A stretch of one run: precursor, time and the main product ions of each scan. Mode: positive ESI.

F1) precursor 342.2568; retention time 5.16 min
340.232; 100 / 200.110; 30 / 198.093; 38 / 186.092; 34 / 183.069; 43 / 175.059; 23 / 172.078; 91 / 162.061; 26 / 159.071; 65 / 158.060; 25

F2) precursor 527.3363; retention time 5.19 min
484.024; 8 / 382.258; 26 / 381.262; 100 / 359.199; 11 / 358.195; 9 / 357.192; 93 / 305.123; 9 / 263.125; 9 / 211.132; 99 / 163.030; 7

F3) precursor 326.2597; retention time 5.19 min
324.236; 76 / 199.098; 19 / 198.093; 38 / 185.084; 9 / 184.076; 31 / 183.061; 9 / 173.080; 20 / 172.079; 100 / 160.073; 11 / 159.071; 26

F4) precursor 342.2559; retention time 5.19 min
340.226; 100 / 324.239; 34 / 238.121; 27 / 200.106; 29 / 198.094; 46 / 186.093; 37 / 184.076; 44 / 172.081; 100 / 159.070; 73 / 158.061; 38

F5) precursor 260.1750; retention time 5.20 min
202.099; 20 / 189.078; 24 / 188.070; 20 / 187.067; 22 / 186.055; 27 / 175.065; 100 / 174.067; 31 / 158.063; 26 / 146.062; 53 / 133.056; 24

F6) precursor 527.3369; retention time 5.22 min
382.266; 32 / 381.263; 100 / 359.186; 13 / 358.194; 15 / 357.190; 57 / 317.136; 5 / 220.068; 5 / 212.136; 15 / 211.134; 89 / 160.969; 6

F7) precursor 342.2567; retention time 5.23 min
340.229; 100 / 324.229; 68 / 238.123; 38 / 186.083; 35 / 184.076; 43 / 175.062; 52 / 172.079; 75 / 160.074; 47 / 159.069; 90 / 158.061; 39

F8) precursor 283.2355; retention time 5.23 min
223.143; 13 / 202.089; 16 / 188.077; 30 / 187.057; 15 / 186.058; 100 / 175.065; 20 / 174.050; 19 / 173.072; 24 / 150.031; 16 / 147.090; 19

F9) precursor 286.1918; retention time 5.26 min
284.174; 8 / 202.089; 8 / 200.077; 11 / 189.079; 10 / 188.066; 13 / 186.056; 100 / 175.065; 35 / 172.078; 8 / 159.066; 7 / 146.064; 17

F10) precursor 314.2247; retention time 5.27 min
312.222; 100 / 210.091; 24 / 188.075; 47 / 186.056; 39 / 176.065; 32 / 175.066; 52 / 173.084; 43 / 172.080; 29 / 146.062; 39 / 145.041; 25

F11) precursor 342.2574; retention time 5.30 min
324.241; 19 / 244.133; 16 / 186.090; 15 / 184.074; 23 / 175.066; 33 / 173.076; 14 / 172.077; 49 / 162.055; 17 / 160.076; 16 / 159.069; 100

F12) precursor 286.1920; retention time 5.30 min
271.196; 10 / 202.089; 28 / 188.073; 41 / 187.063; 12 / 186.057; 100 / 176.074; 8 / 175.066; 71 / 174.059; 15 / 146.060; 14 / 132.051; 9

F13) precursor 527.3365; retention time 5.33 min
382.262; 17 / 381.263; 100 / 359.187; 12 / 358.194; 19 / 357.191; 73 / 212.136; 6 / 211.130; 72 / 193.120; 5 / 187.059; 8 / 169.048; 4

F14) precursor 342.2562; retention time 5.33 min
325.236; 38 / 244.138; 23 / 200.108; 36 / 186.090; 24 / 176.072; 30 / 175.065; 30 / 172.076; 49 / 160.073; 60 / 159.070; 100 / 158.061; 29

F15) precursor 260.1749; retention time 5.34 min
258.151; 22 / 191.089; 7 / 189.081; 15 / 188.081; 15 / 184.079; 7 / 175.063; 100 / 148.065; 12 / 147.071; 9 / 146.057; 15

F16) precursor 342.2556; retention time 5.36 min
325.238; 24 / 324.234; 47 / 212.109; 22 / 200.107; 24 / 186.091; 23 / 175.070; 43 / 173.084; 41 / 172.079; 100 / 159.067; 92 / 158.057; 42

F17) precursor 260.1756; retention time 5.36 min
258.153; 18 / 213.154; 10 / 186.055; 20 / 175.066; 100 / 173.084; 9 / 158.063; 8 / 147.066; 9 / 146.060; 24 / 144.082; 10 / 118.064; 8

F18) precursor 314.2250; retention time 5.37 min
312.228; 56 / 188.074; 57 / 186.060; 21 / 176.067; 25 / 175.062; 100 / 174.058; 22 / 170.101; 23 / 160.080; 18 / 159.069; 17 / 147.063; 18

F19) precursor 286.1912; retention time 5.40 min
284.163; 9 / 200.067; 14 / 189.079; 18 / 188.072; 16 / 187.054; 15 / 186.058; 100 / 176.066; 14 / 175.064; 53 / 174.059; 13 / 146.067; 11

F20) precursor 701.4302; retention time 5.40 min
556.349; 17 / 555.359; 33 / 503.239; 21 / 410.305; 35 / 409.294; 100 / 316.109; 16 / 315.108; 69 / 245.060; 9 / 240.175; 11 / 211.127; 10

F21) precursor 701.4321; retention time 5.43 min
556.363; 8 / 555.353; 28 / 503.247; 17 / 410.299; 12 / 409.294; 100 / 357.197; 9 / 316.114; 11 / 315.108; 59 / 239.166; 9 / 211.135; 14

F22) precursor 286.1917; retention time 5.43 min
202.087; 10 / 201.085; 10 / 189.086; 13 / 188.073; 31 / 187.056; 23 / 186.061; 85 / 175.063; 100 / 174.057; 24 / 172.077; 12 / 146.059; 14

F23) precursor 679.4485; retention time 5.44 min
275.112; 14 / 239.090; 19 / 199.171; 89 / 181.163; 90 / 171.139; 55 / 163.152; 83 / 154.132; 15 / 153.129; 100 / 135.118; 24 / 111.045; 18

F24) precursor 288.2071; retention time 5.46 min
286.182; 93 / 200.076; 21 / 188.075; 23 / 187.060; 23 / 186.060; 95 / 184.078; 16 / 176.070; 22 / 175.065; 100 / 146.062; 28 / 130.063; 17

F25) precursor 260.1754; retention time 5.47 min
258.100; 22 / 203.160; 20 / 188.072; 28 / 176.074; 40 / 175.065; 100 / 150.065; 21 / 147.059; 19 / 146.064; 35 / 133.056; 20 / 119.078; 20

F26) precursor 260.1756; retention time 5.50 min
258.154; 73 / 188.071; 35 / 184.071; 31 / 176.073; 27 / 175.068; 100 / 163.062; 31 / 159.068; 30 / 147.069; 70 / 146.056; 80

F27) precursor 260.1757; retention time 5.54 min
214.124; 18 / 199.137; 15 / 193.059; 14 / 186.883; 13 / 186.054; 17 / 176.069; 18 / 175.065; 100 / 174.050; 14 / 147.075; 24 / 146.064; 25

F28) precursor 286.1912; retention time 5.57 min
214.087; 19 / 203.151; 18 / 189.079; 24 / 188.070; 62 / 186.057; 100 / 175.065; 77 / 159.075; 40 / 158.055; 35 / 146.062; 30 / 77.048; 20

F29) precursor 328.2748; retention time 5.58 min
326.246; 100 / 215.058; 17 / 189.042; 13 / 186.105; 20 / 184.081; 36 / 175.076; 17 / 172.078; 87 / 159.073; 46 / 154.066; 13 / 134.080; 15

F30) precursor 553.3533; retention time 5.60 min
410.302; 7 / 409.293; 15 / 408.281; 19 / 407.277; 75 / 358.193; 23 / 357.193; 100 / 271.186; 7 / 212.134; 9 / 211.134; 53 / 187.059; 10

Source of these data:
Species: Pseudomonas aeruginosa
Mass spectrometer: microTOF LC
Genotype: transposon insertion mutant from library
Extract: ethyl acetate/methanol
Strain: PA14
Dataset: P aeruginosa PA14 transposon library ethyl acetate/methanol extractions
